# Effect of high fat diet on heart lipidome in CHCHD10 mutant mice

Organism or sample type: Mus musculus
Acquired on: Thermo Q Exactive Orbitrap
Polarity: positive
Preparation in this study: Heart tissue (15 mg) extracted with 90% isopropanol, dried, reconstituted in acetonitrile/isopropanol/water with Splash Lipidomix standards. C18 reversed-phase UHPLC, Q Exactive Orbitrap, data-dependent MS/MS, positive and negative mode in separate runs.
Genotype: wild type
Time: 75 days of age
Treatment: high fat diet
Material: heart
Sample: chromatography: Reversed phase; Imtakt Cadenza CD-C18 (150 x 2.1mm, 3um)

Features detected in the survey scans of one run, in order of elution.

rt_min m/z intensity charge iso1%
5.02 658.3083 6.9e5 1 54
5.04 652.2921 8.6e5 1 36
5.04 710.2772 7.6e5 1 29
5.04 363.2886 5.1e5 - -
5.04 595.2964 4.2e5 - -
5.06 422.3257 1.0e6 1 43
5.06 800.5707 6.1e5 1 54
5.06 551.3328 5.8e5 - -
5.06 622.2582 4.2e5 - -
5.06 664.4602 2.8e5 - -
5.07 580.4397 5.6e5 - -
5.13 572.2971 3.3e5 - -
5.15 756.5445 9.9e5 1 48
5.15 332.3303 9.4e5 1 26
5.17 340.3201 3.7e5 - -
5.17 576.4097 2.8e5 - -
5.17 531.2693 2.5e5 - -
5.19 509.2864 9.6e5 1 23
5.19 491.2757 4.6e5 - -
5.19 655.3139 4.3e5 - -
5.21 1135.6686 3.3e6 1 59
5.21 712.5193 1.8e6 1 48
5.21 628.2911 4.3e5 - -
5.23 1051.5756 5.9e6 1 69
5.23 1093.6216 4.3e6 1 59
5.23 1091.6045 3.5e6 1 74
5.23 564.2485 2.4e6 1 34
5.23 1115.6036 2.2e6 1 46
5.23 1133.6511 1.6e6 1 68
5.23 1109.6518 1.5e6 1 66
5.23 1107.5782 8.5e5 1 57
5.23 388.3415 6.6e5 - -
5.25 596.3330 3.5e6 1 35
5.25 668.4933 1.7e6 1 55
5.25 1073.5590 1.5e6 1 68
5.25 267.1713 1.4e6 - -
5.25 368.2916 7.0e5 - -
5.25 1113.5851 5.5e5 - -
5.25 1037.6541 5.0e5 - -
5.27 526.3299 9.2e5 - -
5.27 675.4065 4.5e5 - -
5.27 651.2983 4.4e5 - -
5.27 754.5301 3.9e5 - -
5.27 634.3076 3.6e5 - -
5.27 354.2764 3.5e5 - -
5.29 1095.5383 3.5e5 - -
5.29 586.2282 3.0e5 - -
5.29 582.2102 2.7e5 - -
5.29 580.2119 2.6e5 - -
5.31 516.3054 1.1e6 1 30
5.31 710.5040 5.8e5 - -
5.31 571.2587 2.9e5 - -
5.33 327.2311 3.5e5 - -
5.35 624.4661 1.6e6 1 43
5.35 1085.6520 5.2e5 1 85
5.35 627.2981 4.5e5 - -
5.35 363.2883 2.7e5 - -
5.37 1039.6696 3.1e6 1 58
5.37 1061.6516 8.3e5 1 68
5.37 666.4767 7.4e5 1 42
5.37 1089.5871 3.4e5 - -
5.37 386.3256 2.9e5 - -
5.37 675.4455 2.9e5 - -
5.37 604.2914 2.7e5 - -
5.39 1063.6697 2.7e6 1 64
5.39 1089.6833 1.7e6 1 49
5.39 1067.6049 1.4e6 1 57
5.39 580.4401 1.4e6 1 39
5.39 502.3279 7.9e5 1 33
5.39 512.3340 4.6e5 - -
5.39 1117.6202 3.8e5 - -
5.39 552.3463 3.3e5 - -
5.39 1083.5771 2.6e5 - -
5.41 592.3365 5.3e6 1 29
5.41 608.3106 2.4e6 1 31
5.41 1045.6233 2.4e6 1 53
5.41 1113.6837 1.5e6 1 52
5.41 1095.6380 6.6e5 - -
5.41 1021.6230 6.1e5 - -
5.41 508.2818 6.0e5 - -
5.41 1043.6066 6.0e5 1 49
5.41 366.3360 5.3e5 - -
5.41 482.3239 4.7e5 - -
5.41 1137.6835 4.3e5 1 70
5.41 492.3671 3.3e5 - -
5.41 399.2498 3.3e5 - -
5.41 1072.6398 3.1e5 - -
5.42 610.3491 4.9e6 1 36
5.42 1027.5764 2.2e6 1 50
5.42 1049.5576 7.6e5 1 51
5.42 622.4518 5.8e5 - -
5.42 632.3316 2.8e5 - -
5.44 524.2739 4.9e6 1 25
5.44 554.2869 3.7e6 1 31
5.44 361.2729 3.0e6 1 27
5.44 572.3336 1.8e6 1 32
5.44 1003.5772 1.2e6 1 48
5.44 540.2488 1.1e6 1 23
5.44 536.4154 7.6e5 1 52
5.44 1025.5589 4.8e5 1 50
5.44 279.1585 4.5e5 - -
5.46 452.2760 9.0e5 1 40
5.46 546.2563 7.2e5 - -
5.46 576.2686 4.7e5 - -
5.46 810.5570 2.7e5 - -
5.48 578.4257 4.4e5 1 38
5.48 326.3775 3.6e5 1 37
5.50 468.3677 3.1e6 1 34
5.52 282.2785 5.8e6 1 19
5.52 300.2891 3.6e6 1 18
5.52 655.3146 3.0e5 - -
5.52 457.3521 2.5e5 - -
5.52 595.2842 2.4e5 - -
5.54 573.3024 5.1e5 1 41
5.54 604.2908 4.2e5 - -
5.54 365.2056 3.0e5 - -
5.54 766.5285 2.9e5 - -
5.54 556.2946 2.6e5 - -
5.54 480.2975 2.6e5 - -
5.56 1039.6700 2.0e6 1 63
5.56 343.2237 8.3e5 1 24
5.56 502.3267 8.0e5 1 21
5.56 337.2729 7.4e5 1 23
5.56 1061.6517 7.3e5 1 72
5.56 862.5551 6.7e5 1 59
5.56 610.3089 4.9e5 1 44
5.56 1043.6048 4.2e5 - -
5.56 430.3522 3.8e5 - -
5.56 285.2206 3.7e5 - -
5.56 662.2794 3.4e5 - -
5.56 548.3336 3.3e5 - -
5.56 412.3413 3.1e5 - -
5.56 534.3986 2.7e5 1 55
5.56 956.0824 2.6e5 2 149
5.56 608.3321 2.6e5 - -
5.58 528.3081 3.3e6 1 29
5.58 586.3492 2.7e6 1 30
5.58 470.3842 7.2e5 - -
5.58 627.2981 6.8e5 1 32
5.58 550.2891 5.8e5 1 34
5.58 598.3486 5.6e5 1 28
5.58 387.2888 2.6e5 - -
5.60 722.5043 4.3e5 1 30
5.60 313.2732 3.1e5 - -
5.62 482.3237 3.0e6 1 25
5.62 530.2868 9.5e5 1 32
5.62 450.3570 6.9e5 1 35
5.64 398.3260 4.3e6 1 26
5.64 569.3025 3.0e5 - -
5.64 474.3579 2.9e5 1 45
5.66 284.3307 1.7e6 1 20
5.66 678.4775 4.0e5 1 46
5.66 330.3362 3.2e5 - -
5.68 581.3078 9.3e5 1 30
5.68 584.3112 5.0e5 1 29
5.68 621.3009 4.8e5 1 37
5.68 385.1775 2.7e5 - -
5.70 592.3367 4.6e6 1 35
5.70 599.3185 6.4e5 1 26
5.70 634.4515 4.9e5 1 42
5.70 844.5982 3.2e5 1 36
5.70 758.0279 2.8e5 1 22
5.72 608.3106 1.8e6 1 30
5.72 500.2743 1.6e6 1 23
5.72 562.3498 1.6e6 1 32
5.72 298.3464 8.9e5 1 22
5.72 533.2845 8.6e5 1 30
5.72 511.3029 7.3e5 1 34
5.72 493.2919 3.2e5 1 30
5.72 555.2669 2.9e5 - -
5.74 339.2890 3.0e6 1 22
5.74 522.2567 4.0e5 1 25
5.76 806.5682 4.4e6 - -
5.76 782.5684 4.2e6 1 48
5.76 596.3704 3.5e6 1 35
5.76 758.5687 3.1e6 - -
5.76 808.5827 2.8e6 - -
5.76 784.5828 1.9e6 - -
5.76 800.5728 5.9e5 1 53
5.76 902.8157 5.1e5 1 60
5.76 876.7996 4.6e5 1 61
5.76 900.7996 4.3e5 - -
5.76 590.4257 4.2e5 1 41
5.76 556.3030 3.9e5 1 32
5.76 794.5649 3.7e5 - -
5.76 618.3520 2.8e5 1 35
5.76 645.3326 2.4e5 1 41
5.78 760.5838 4.9e6 1 48
5.78 786.5996 3.5e6 1 50
5.78 788.6150 3.0e6 1 48
5.78 792.5523 1.0e6 - -
5.78 769.5564 3.9e5 - -
5.78 874.7843 3.2e5 1 84
5.78 766.5353 3.2e5 - -
5.80 485.2870 3.9e6 1 25
5.80 467.2765 3.9e6 1 24
5.80 313.2732 3.5e6 1 21
5.80 507.2691 3.2e6 1 27
5.80 508.3394 1.9e6 1 30
5.80 449.2656 1.9e6 1 25
5.80 529.2510 9.6e5 1 26
5.80 756.5462 8.4e5 1 40
5.80 515.3835 6.7e5 1 32
5.80 523.2433 4.0e5 - -
5.82 302.3049 2.0e6 1 19
5.82 284.2944 5.0e5 1 23
5.84 546.3980 3.9e5 1 31
5.86 712.5196 1.3e6 1 43
5.86 504.3083 4.9e5 1 30
5.88 550.2899 2.1e6 1 30
5.88 572.2720 4.9e5 1 32
5.88 387.2889 4.7e5 1 34
5.88 566.2645 2.9e5 1 28
5.90 372.3466 4.8e5 1 25
5.90 468.3888 2.8e5 - -
5.91 668.4934 1.5e6 1 34
5.91 342.3362 7.7e5 1 21
5.91 476.3731 5.9e5 1 41
5.91 493.2923 2.9e5 - -
5.93 534.2952 2.1e6 1 26
5.93 270.3151 2.0e6 1 17
5.93 365.3047 4.1e5 1 29
5.93 603.2986 3.5e5 1 32
5.93 502.3727 2.8e5 1 30
5.93 586.3086 2.7e5 1 33
5.95 776.5722 2.6e5 1 42
5.95 319.2240 2.5e5 1 29
5.97 624.4674 1.2e6 1 34
5.97 450.3572 1.2e6 1 28
5.97 256.2994 7.3e5 1 21
5.99 491.2920 4.1e5 1 31
5.99 483.2861 3.4e5 - -
5.99 506.3603 3.4e5 1 43
6.01 594.3524 1.7e6 1 32
6.01 316.2843 4.5e5 - -
6.01 732.5458 3.6e5 1 40
6.03 368.3518 1.5e6 1 25
6.03 610.3267 4.3e5 1 38
6.03 360.3620 3.0e5 1 22
6.05 580.4411 1.1e6 1 34
6.07 629.3142 8.1e5 1 34
6.07 784.5820 5.3e5 - -
6.07 688.5192 5.1e5 1 40
6.07 552.3834 4.5e5 - -
6.07 664.2952 3.3e5 - -
6.07 658.5094 3.2e5 - -
6.09 810.5988 2.0e6 1 53
6.09 528.3922 1.5e6 - -
6.09 834.5991 1.4e6 1 57
6.09 760.5838 1.2e6 1 47
6.09 806.5679 1.2e6 1 50
6.09 786.5989 1.0e6 1 54
6.09 788.6142 1.0e6 - -
6.09 782.5674 9.5e5 1 59
6.09 612.3238 7.0e5 - -
6.09 758.5678 6.2e5 1 55
6.09 567.3542 6.0e5 - -
6.09 808.5819 5.5e5 1 49
6.09 600.4668 3.3e5 - -
6.09 792.5513 3.0e5 - -
6.09 417.3355 3.0e5 - -
6.09 645.2879 3.0e5 - -
6.11 1043.7015 3.7e6 1 52
6.11 1065.6831 1.6e6 1 55
6.11 603.2978 1.0e6 - -
6.11 504.3438 8.7e5 - -
6.11 399.3573 3.4e5 - -
6.13 462.2972 1.3e6 - -
6.15 1055.6400 1.4e6 1 83
6.15 454.2913 1.3e6 - -
6.15 1019.1313 1.3e6 - -
6.15 1026.6591 9.2e5 2 105
6.15 536.4152 8.6e5 - -
6.17 1029.6259 4.1e6 1 56
6.17 1014.1535 2.4e6 - -
6.17 1067.6978 1.3e6 1 53
6.17 580.3599 1.1e6 - -
6.17 762.9772 9.1e5 2 70
6.17 644.4937 6.7e5 - -
6.17 651.4442 6.7e5 - -
6.17 1044.5807 6.4e5 - -
6.17 659.2477 3.6e5 - -
6.17 596.2613 3.2e5 - -
6.19 478.3271 5.1e6 1 23
6.19 765.9862 2.1e6 2 75
6.19 586.3078 1.8e6 1 20
6.19 515.3128 1.3e6 2 82
6.19 580.2917 1.2e6 - -
6.19 1098.6291 1.1e6 - -
6.19 496.0455 3.3e5 - -
6.21 452.3726 5.6e6 1 34
6.21 530.3231 2.0e6 1 31
6.21 600.4667 8.2e5 - -
6.21 638.2781 5.1e5 - -
6.21 595.2549 4.7e5 - -
6.21 627.4074 4.5e5 - -
6.21 598.2644 3.8e5 - -
6.23 760.5824 7.9e5 - -
6.23 414.3573 5.0e5 - -
6.25 537.2962 3.8e5 - -
6.27 1023.7244 1.2e6 - -
6.27 594.3754 7.2e5 - -
6.27 1037.7249 6.4e5 - -
6.27 1063.6899 5.5e5 - -
6.27 1030.6816 3.9e5 - -
6.27 1059.7113 3.4e5 - -
6.29 1079.7708 3.8e6 1 65
6.29 1056.7830 1.6e6 - -
6.29 1015.7410 8.2e5 - -
6.29 550.3503 6.0e5 - -
6.30 527.3855 1.3e6 - -
6.30 511.3867 1.3e6 - -
6.30 346.3325 1.0e6 1 17
6.30 1049.7368 1.0e6 - -
6.30 556.4406 9.8e5 1 31
6.30 504.3432 8.5e5 1 33
6.30 1076.7606 7.7e5 1 81
6.30 619.3671 6.8e5 - -
6.30 1071.7223 5.7e5 - -
6.30 1088.7022 5.4e5 1 70
6.30 612.3230 5.2e5 - -
6.30 486.3450 4.7e5 - -
6.30 1157.7076 4.1e5 - -
6.30 510.3372 4.0e5 - -
6.32 1043.7015 5.4e6 1 56
6.32 1072.7271 4.8e6 1 64
6.32 1065.6841 1.9e6 1 62
6.32 485.2888 1.6e6 1 32
6.32 1069.7175 7.7e5 - -
6.32 339.2887 5.9e5 - -
6.32 629.3148 5.8e5 - -
6.32 613.3510 5.4e5 - -
6.32 738.4642 3.2e5 - -
6.34 982.6828 1.4e6 1 41
6.34 1004.6654 1.1e6 1 47
6.34 530.3470 9.9e5 1 20
6.34 502.3157 9.2e5 1 27
6.34 566.3473 7.8e5 - -
6.34 636.3574 6.4e5 - -
6.34 949.6235 5.2e5 - -
6.34 730.5294 4.1e5 - -
6.34 677.4605 3.9e5 - -
6.34 286.3100 3.3e5 - -
6.34 664.2947 3.3e5 - -
6.34 606.3064 3.0e5 - -
6.36 975.6390 1.1e6 1 69
6.36 997.6212 8.0e5 1 85
6.36 463.1303 5.3e5 1 21
6.36 371.1008 4.5e5 - -
6.36 1019.6045 3.6e5 - -
6.36 523.2459 3.0e5 - -
6.36 971.6068 2.9e5 - -
6.36 355.0694 2.4e5 - -
6.38 476.2742 5.3e6 1 26
6.38 907.5774 9.2e5 1 54
6.38 313.2732 8.9e5 1 21
6.38 436.2813 8.8e5 1 28
6.38 929.5593 5.5e5 1 39
6.38 414.3571 4.5e5 - -
6.38 445.1199 3.8e5 - -
6.38 598.3857 3.8e5 1 57
6.38 480.1575 3.4e5 - -
6.38 509.3017 3.3e5 - -
6.40 498.2561 1.3e6 1 22
6.40 492.2484 7.1e5 1 25
6.40 686.5043 3.9e5 - -
6.40 951.5404 2.8e5 - -
6.40 507.2858 2.6e5 - -
6.42 512.4154 8.3e5 1 40
6.42 496.3989 5.2e5 1 32
6.42 621.3318 2.8e5 1 38
6.42 372.2895 2.5e5 - -
6.44 392.3130 1.0e6 1 21
6.46 564.3655 1.0e6 1 40
6.46 940.6369 8.7e5 1 51
6.46 415.3886 6.3e5 1 22
6.46 408.2867 5.8e5 1 31
6.46 962.6186 4.9e5 1 57
6.46 354.3362 2.6e5 - -
6.48 538.3496 2.2e6 1 29
6.48 531.3154 1.7e6 1 23
6.48 666.4329 5.6e5 1 38
6.48 478.3885 4.5e5 1 37
6.48 547.2901 3.7e5 - -
6.48 599.3026 2.8e5 - -
6.48 542.3219 2.7e5 - -
6.48 535.3171 2.7e5 - -
6.48 746.5617 2.5e5 1 45
6.48 593.2865 2.5e5 1 38
6.50 973.6961 5.0e6 1 47
6.50 540.3657 2.0e6 1 28
6.50 995.6781 2.0e6 1 55
6.50 346.3328 1.2e6 1 26
6.50 1030.6807 8.0e5 1 57
6.50 1008.6983 6.4e5 1 57
6.50 1017.6567 6.2e5 1 64
6.50 972.6897 5.6e5 - -
6.50 1037.7251 5.0e5 1 66
6.50 1015.7423 3.9e5 1 47
6.50 513.3352 3.7e5 1 33
